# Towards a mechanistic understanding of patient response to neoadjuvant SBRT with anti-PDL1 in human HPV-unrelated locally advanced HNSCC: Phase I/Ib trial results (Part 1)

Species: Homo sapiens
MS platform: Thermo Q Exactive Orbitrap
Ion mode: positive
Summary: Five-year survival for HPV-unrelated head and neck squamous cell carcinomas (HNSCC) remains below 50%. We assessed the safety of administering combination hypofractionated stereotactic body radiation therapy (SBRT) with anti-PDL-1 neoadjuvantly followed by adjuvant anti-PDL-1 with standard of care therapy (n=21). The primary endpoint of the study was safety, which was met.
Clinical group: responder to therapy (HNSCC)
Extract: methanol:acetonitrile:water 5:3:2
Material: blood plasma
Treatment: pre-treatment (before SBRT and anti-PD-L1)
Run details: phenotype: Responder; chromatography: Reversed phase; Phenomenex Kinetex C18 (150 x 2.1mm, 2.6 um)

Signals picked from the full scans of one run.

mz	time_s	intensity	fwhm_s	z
158.986	106	6.3e4	2	-
201.111	106	6.0e4	4	-
287.100	107	3.2e5	2	-
141.091	107	2.5e5	3	-
284.080	107	1.2e5	3	-
465.126	107	1.2e5	2	-
231.123	107	1.1e5	3	-
193.143	107	1.0e5	2	-
91.055	107	9.1e4	2	-
431.188	107	2.5e5	2	-
224.080	107	2.4e5	2	-
300.053	107	2.3e5	3	-
241.203	107	2.2e5	1	-
328.232	107	2.0e5	1	-
447.153	107	2.0e5	2	-
453.170	107	1.5e5	2	-
829.820	107	1.2e5	1	-
756.686	107	1.2e5	3	-
300.029	107	1.2e5	1	-
302.053	107	1.2e5	2	-
142.086	107	1.1e5	3	-
211.115	107	1.1e5	2	-
304.211	107	2.7e5	2	-
171.138	107	1.9e5	4	-
372.259	107	1.4e5	2	-
124.076	107	8.6e4	5	-
170.117	108	2.8e5	2	-
585.270	108	1.7e5	1	-
180.065	108	1.7e5	3	-
292.102	108	1.6e5	4	-
245.149	108	1.5e5	1	-
183.102	108	1.0e5	10	-
70.066	108	1.0e5	7	-
274.092	108	2.5e5	4	-
366.139	108	1.5e5	2	-
186.076	108	1.3e5	5	-
168.065	108	8.4e4	7	-
144.065	108	2.8e5	74	-
249.071	108	1.7e5	3	-
167.070	108	1.5e5	3	-
